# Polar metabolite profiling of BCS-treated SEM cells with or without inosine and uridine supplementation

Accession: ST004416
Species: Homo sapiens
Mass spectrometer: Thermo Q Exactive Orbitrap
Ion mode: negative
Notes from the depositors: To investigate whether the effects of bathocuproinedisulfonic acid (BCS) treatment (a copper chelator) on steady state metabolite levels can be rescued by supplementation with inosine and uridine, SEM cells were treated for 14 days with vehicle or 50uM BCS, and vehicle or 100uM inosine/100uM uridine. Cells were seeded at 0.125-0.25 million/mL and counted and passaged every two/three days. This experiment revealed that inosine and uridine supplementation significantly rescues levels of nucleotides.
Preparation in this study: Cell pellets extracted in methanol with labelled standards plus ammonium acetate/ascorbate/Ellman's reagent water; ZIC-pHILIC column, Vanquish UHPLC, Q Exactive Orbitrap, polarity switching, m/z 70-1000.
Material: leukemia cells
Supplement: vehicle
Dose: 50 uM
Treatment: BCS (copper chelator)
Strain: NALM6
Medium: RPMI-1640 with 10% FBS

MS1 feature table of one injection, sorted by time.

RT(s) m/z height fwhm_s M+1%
113 98.396 2.4e5 6 -
115 811.536 7.5e5 24 -
115 311.295 3.3e5 9 -
115 154.996 3.2e5 6 -
115 806.558 2.9e5 9 -
115 266.151 2.5e5 7 -
115 94.995 2.0e5 9 -
116 153.992 8.1e5 15 -
116 122.992 6.9e5 7 -
116 775.553 4.1e5 6 -
117 842.561 1.4e6 16 -
117 870.591 1.2e6 32 -
117 812.547 9.9e5 24 -
117 764.528 9.4e5 22 -
117 241.218 9.3e5 21 -
117 818.559 8.6e5 34 -
117 378.809 7.8e5 7 -
117 768.554 4.5e5 15 -
117 98.398 4.4e5 28 -
117 820.527 4.3e5 15 -
118 251.096 1.4e6 24 -
118 268.983 5.3e5 17 -
118 284.260 5.1e5 30 -
118 675.103 3.7e5 7 -
118 107.992 3.7e5 26 -
119 248.080 1.6e6 23 -
119 336.021 1.3e6 22 -
119 735.175 1.3e6 26 48
119 422.941 8.9e5 15 -
119 378.959 7.9e5 13 -
119 394.006 7.3e5 14 -
119 253.218 6.4e5 7 -
119 391.024 4.8e5 23 -
119 230.995 4.3e5 30 -
120 281.249 1.2e6 25 -
120 852.004 1.0e6 19 -
120 750.548 9.6e5 16 39
120 108.004 9.6e5 11 -
120 485.050 7.0e5 14 -
120 786.533 6.7e5 25 -
120 794.558 6.6e5 25 -
120 506.978 6.4e5 31 -
120 257.240 5.4e5 13 -
120 837.553 5.3e5 18 -
120 760.519 5.2e5 29 -
121 846.592 1.6e6 21 -
121 265.148 1.6e6 20 -
121 305.019 1.5e6 23 -
121 124.000 1.5e6 24 -
121 168.967 1.5e6 17 -
121 423.229 1.4e6 10 -
121 789.553 1.4e6 30 51
121 257.989 1.4e6 22 -
121 792.544 1.3e6 32 42
121 290.990 1.3e6 22 -
121 482.254 1.1e6 15 63
121 763.565 1.1e6 30 -
121 422.771 1.1e6 10 -
121 748.531 9.7e5 38 52
121 843.564 9.3e5 18 79
121 334.001 9.2e5 18 -
121 835.536 7.1e5 29 -
121 164.019 6.5e5 8 -
121 135.987 6.5e5 24 -
121 185.156 5.5e5 17 -
121 888.568 4.9e5 24 -
121 94.335 4.7e5 10 -
123 94.753 1.4e6 23 -
123 210.042 1.3e6 21 -
123 105.752 1.3e6 25 -
123 868.576 1.3e6 17 56
123 810.533 1.2e6 33 -
123 279.160 7.5e5 19 -
123 248.582 6.9e5 22 -
123 184.961 6.2e5 17 -
123 241.073 6.0e5 14 -
123 316.011 5.8e5 22 -
123 871.595 5.8e5 28 -
123 288.016 5.4e5 6 -
123 819.561 5.3e5 31 -
123 106.996 4.8e5 14 -
123 298.156 4.5e5 11 -
123 305.976 3.4e5 11 -
123 227.998 3.2e5 16 -
124 749.193 1.7e6 26 48
124 199.171 1.6e6 25 -
124 94.113 1.5e6 23 -
124 878.977 1.1e6 24 -
124 547.962 1.1e6 15 -
124 834.986 9.2e5 11 -
124 763.208 8.3e5 16 -
124 721.159 6.5e5 22 -
124 150.016 6.3e5 23 -
124 94.336 5.7e5 10 -
124 81.046 4.1e5 52 -
125 318.998 1.6e6 16 -
125 135.031 1.5e6 8 -
125 382.998 1.2e6 22 -
125 185.970 1.1e6 25 -
125 350.013 1.1e6 14 -
125 309.985 9.9e5 13 -
125 723.520 8.4e5 22 -
125 225.011 7.8e5 13 -
125 312.291 6.5e5 21 -
125 422.756 6.3e5 9 -
125 764.567 6.2e5 24 -
125 154.964 5.9e5 17 -
125 549.959 5.6e5 15 -
126 153.993 1.2e6 15 -
126 122.992 9.6e5 13 -
126 289.024 5.4e5 28 -
126 269.131 5.0e5 16 -
127 156.002 6.4e5 25 -
127 798.253 5.1e5 23 -
127 289.980 4.7e5 21 -
127 838.566 4.2e5 6 -
128 722.516 1.7e6 31 -
128 426.987 8.9e5 26 -
128 826.564 5.5e5 28 -
128 485.992 4.7e5 22 -
128 269.212 3.8e5 13 -
129 171.140 1.3e6 21 -
129 205.160 1.1e6 21 -
129 179.018 1.0e6 18 -
129 289.102 9.4e5 16 -
129 847.596 9.0e5 32 -
129 833.990 9.0e5 10 -
129 848.607 8.2e5 30 -
129 744.557 7.1e5 24 -
129 156.997 5.2e5 13 -
129 213.187 3.5e5 5 -
131 258.985 1.1e6 14 -
131 229.987 9.3e5 26 -
131 742.542 6.8e5 30 -
131 259.978 6.3e5 5 -
131 528.272 5.4e5 15 -
131 201.114 2.6e5 6 -
132 422.763 8.2e5 8 -
132 682.015 7.9e5 20 -
132 363.979 5.0e5 23 -
132 629.341 4.9e5 11 -
132 768.554 4.2e5 38 -
132 262.988 3.7e5 9 -
132 854.597 3.3e5 7 -
133 224.166 3.7e5 6 -
133 243.011 2.9e5 9 -
134 438.991 1.0e6 32 -
134 423.224 8.0e5 13 -
134 108.004 6.3e5 11 -
134 221.082 6.2e5 16 -
134 94.336 4.0e5 13 -
134 327.180 2.7e5 8 -
134 815.031 2.0e5 10 -
135 212.076 1.4e6 24 -
135 129.094 1.4e6 11 -
135 226.009 4.8e5 7 -
136 844.574 6.1e5 10 -
136 164.019 3.2e5 10 -
136 584.358 2.9e5 10 -
136 716.527 2.6e5 10 -
138 153.994 6.3e5 22 -
138 276.012 6.0e5 5 -
138 76.970 5.5e5 24 -
138 213.150 2.9e5 11 -
139 171.104 1.1e6 10 -
139 226.182 6.3e5 18 -
139 165.042 5.8e5 20 -
139 398.229 4.6e5 7 -
139 229.164 4.6e5 13 -
139 241.085 4.2e5 7 -
139 849.610 3.4e5 14 -
139 217.043 2.5e5 11 -
139 145.088 2.0e5 7 -
140 241.145 9.0e5 8 -
140 173.119 6.8e5 10 -
140 258.171 6.7e5 13 -
140 673.369 4.6e5 11 -
140 336.327 4.3e5 23 -
140 256.156 3.5e5 7 -
140 98.025 2.4e5 25 -
140 91.022 1.9e5 10 -
141 115.078 1.6e6 7 -
141 135.031 1.4e6 14 -
141 260.035 6.0e5 6 -
141 157.088 4.4e5 10 -
141 121.078 4.3e5 6 -
141 422.772 2.7e5 8 -
141 199.099 2.5e5 20 -
141 201.983 2.4e5 10 -
142 277.944 3.7e5 12 -
142 200.130 3.6e5 14 -
142 257.140 2.9e5 13 -
142 191.021 2.8e5 33 -
142 738.511 2.6e5 30 -
142 717.395 2.4e5 5 -
142 165.021 2.1e5 39 -
142 99.020 1.6e5 12 -
142 133.042 1.5e5 21 -
143 260.028 9.1e5 18 33
143 206.005 8.4e5 12 -
143 75.009 2.4e5 21 -
143 179.057 2.1e5 39 -
143 133.013 2.0e5 17 -
143 114.987 1.3e5 10 -
144 661.057 1.6e6 15 34
144 121.042 8.4e5 13 -
144 149.037 6.0e5 16 -
144 141.984 4.6e5 12 -
144 207.013 3.9e5 15 -
144 98.967 1.5e5 20 -
144 745.560 1.4e5 7 -
146 161.037 1.6e6 9 10
146 279.992 1.4e6 15 11
146 125.989 1.3e6 8 -
146 237.052 1.1e6 13 17
146 165.068 1.0e6 15 12
146 560.993 8.1e5 9 -
146 126.997 5.2e5 9 -
146 201.974 5.0e5 10 -
146 623.981 4.4e5 9 -
146 518.051 4.1e5 9 -
146 197.013 3.7e5 7 -
146 185.083 3.3e5 23 -
146 536.095 2.5e5 20 -
146 143.981 2.2e5 9 -
146 78.225 2.0e5 10 -
146 625.978 1.8e5 12 -
146 786.534 1.7e5 7 -
146 312.291 1.5e5 12 -
147 519.069 9.1e5 21 -
147 503.980 7.0e5 14 -
147 166.055 4.3e5 13 -
147 127.986 4.3e5 9 -
147 244.156 2.1e5 20 -
147 168.014 2.1e5 12 -
147 743.545 2.1e5 32 -
147 126.021 1.9e5 25 -
147 169.088 1.9e5 26 -
147 96.977 1.9e5 32 -
147 232.024 1.6e5 6 -
147 79.957 1.2e5 10 -
148 187.062 2.4e5 14 -
148 153.032 2.3e5 30 -
148 845.579 1.8e5 25 -
148 172.099 1.2e5 8 -
148 269.139 1.2e5 9 -
150 649.987 2.4e5 24 -
150 795.563 1.8e5 28 -
150 237.135 1.3e5 21 -
151 106.042 1.5e6 5 -
151 192.068 4.6e5 12 -
151 109.042 4.2e5 9 -
151 83.025 3.8e5 7 -
151 364.061 2.2e5 16 -
151 197.003 1.6e5 18 -
151 170.029 1.3e5 16 -
151 168.031 1.3e5 12 -
151 141.093 1.2e5 15 -
151 86.025 1.2e5 20 -
151 71.889 1.2e5 17 -
151 139.995 1.1e5 7 -
151 94.335 1.0e5 8 -
152 149.999 5.3e5 18 -
152 137.026 4.3e5 13 -
152 213.965 3.9e5 8 -
152 211.098 3.0e5 13 -
152 177.032 2.8e5 37 -
152 422.766 2.6e5 16 -
152 131.073 1.7e5 13 -
152 823.585 1.6e5 12 -
152 171.013 1.5e5 7 -
152 210.024 1.3e5 13 -
154 182.988 5.7e5 14 -
154 229.145 2.8e5 18 -
154 197.083 1.8e5 23 -
154 158.083 1.3e5 23 -
154 219.176 1.3e5 17 -
154 114.070 1.3e5 8 -
154 173.047 1.2e5 14 -
155 334.002 2.3e5 20 -
155 147.058 2.2e5 12 -
155 426.953 2.1e5 16 -
155 156.997 1.5e5 13 -
155 96.009 1.4e5 18 -
155 241.120 1.3e5 7 -
155 838.567 1.3e5 9 -
155 297.244 1.1e5 8 -
155 121.078 1.1e5 7 -
156 364.990 1.4e6 12 -
156 94.226 2.8e5 9 -
156 378.811 2.5e5 22 -
156 183.013 2.3e5 25 -
156 423.043 2.2e5 8 -
156 399.943 2.1e5 14 -
156 806.558 1.9e5 17 -
156 112.005 1.7e5 22 -
156 811.536 1.2e5 17 -
156 94.336 1.2e5 7 -
157 186.114 9.1e5 20 -
157 170.003 4.4e5 15 -
157 171.067 2.8e5 22 -
157 872.603 2.5e5 17 -
157 223.986 2.5e5 27 -
157 790.545 2.3e5 27 -
157 101.061 2.2e5 31 -
157 123.058 1.7e5 16 -
157 140.037 1.2e5 17 -
158 190.055 5.1e5 16 -
158 382.985 3.7e5 15 -
158 245.972 2.7e5 8 -
158 71.890 2.5e5 18 -
158 108.004 2.4e5 9 -
158 805.989 2.3e5 12 -
158 378.806 2.3e5 14 -
158 310.003 2.1e5 16 -
158 120.011 1.6e5 10 -
158 261.996 1.6e5 9 -
158 93.035 1.5e5 13 -
158 151.041 1.5e5 7 -
158 391.024 1.4e5 9 -
158 375.249 1.3e5 14 -
159 364.989 1.2e6 16 -
159 106.042 6.3e5 5 -
159 734.009 4.9e5 13 -
159 178.052 3.3e5 12 -
159 413.942 3.2e5 24 -
159 172.000 2.1e5 14 -
159 114.021 1.4e5 16 -
159 383.976 1.2e5 7 -
159 337.981 1.1e5 8 -
161 157.052 2.0e5 15 -
161 275.007 1.7e5 16 -
161 277.991 1.6e5 17 -
161 854.597 1.3e5 21 -
161 229.036 1.2e5 10 -
162 745.562 1.5e5 13 -
162 327.180 1.5e5 10 -
163 161.991 4.1e5 22 -
163 368.966 2.1e5 15 -
163 221.155 1.3e5 8 -
163 298.156 1.2e5 12 -
163 201.114 1.1e5 6 -
163 312.291 1.0e5 9 -
164 397.947 1.3e6 21 -
164 91.022 5.5e5 12 -
164 100.986 1.9e5 33 -
164 220.019 1.4e5 21 -
164 158.128 1.1e5 10 -
165 187.118 1.4e5 7 -
166 446.971 5.8e5 25 -
166 134.049 2.9e5 23 -
166 94.994 1.8e5 8 -
166 122.004 1.5e5 8 -
167 384.963 1.9e5 8 -
167 828.578 1.2e5 7 -
169 219.042 2.7e5 13 -
169 71.890 1.7e5 9 -
169 762.513 1.1e5 12 -
170 353.049 1.0e6 13 23
170 147.021 5.6e5 37 -
170 150.991 4.3e5 35 -
170 144.031 3.3e5 17 -
170 442.932 2.5e5 12 -
170 106.996 2.4e5 9 -
170 161.010 2.0e5 7 -
170 204.052 1.5e5 9 -
170 277.975 1.4e5 7 -
171 461.907 4.1e5 21 -
171 153.989 2.1e5 12 -
172 83.014 1.0e6 9 -
172 151.995 1.6e5 10 -
173 150.003 5.0e5 39 -
173 111.010 4.2e5 22 -
173 166.016 3.2e5 15 -
173 122.008 2.9e5 35 -
173 200.003 2.5e5 8 -
173 84.009 2.5e5 12 -
173 83.991 2.1e5 8 -
174 426.913 9.2e5 12 -
174 153.989 5.4e5 7 -
174 426.707 2.9e5 7 -
174 462.900 2.8e5 7 -
174 245.971 2.5e5 8 -
174 237.125 2.0e5 10 -
176 339.961 1.2e6 16 -
176 367.971 1.2e6 14 -
176 170.011 7.9e5 13 -
176 122.026 4.5e5 13 -
176 136.995 4.4e5 15 -
177 274.985 1.5e6 12 27
177 94.996 6.3e5 9 -
177 856.884 5.2e5 8 -
177 426.701 5.0e5 10 -
178 430.928 1.4e6 20 -
178 340.954 9.2e5 17 -
178 212.966 7.8e5 11 -
178 113.962 4.4e5 10 -
178 144.960 4.1e5 6 -
178 335.947 3.5e5 9 -
178 195.004 2.3e5 16 -
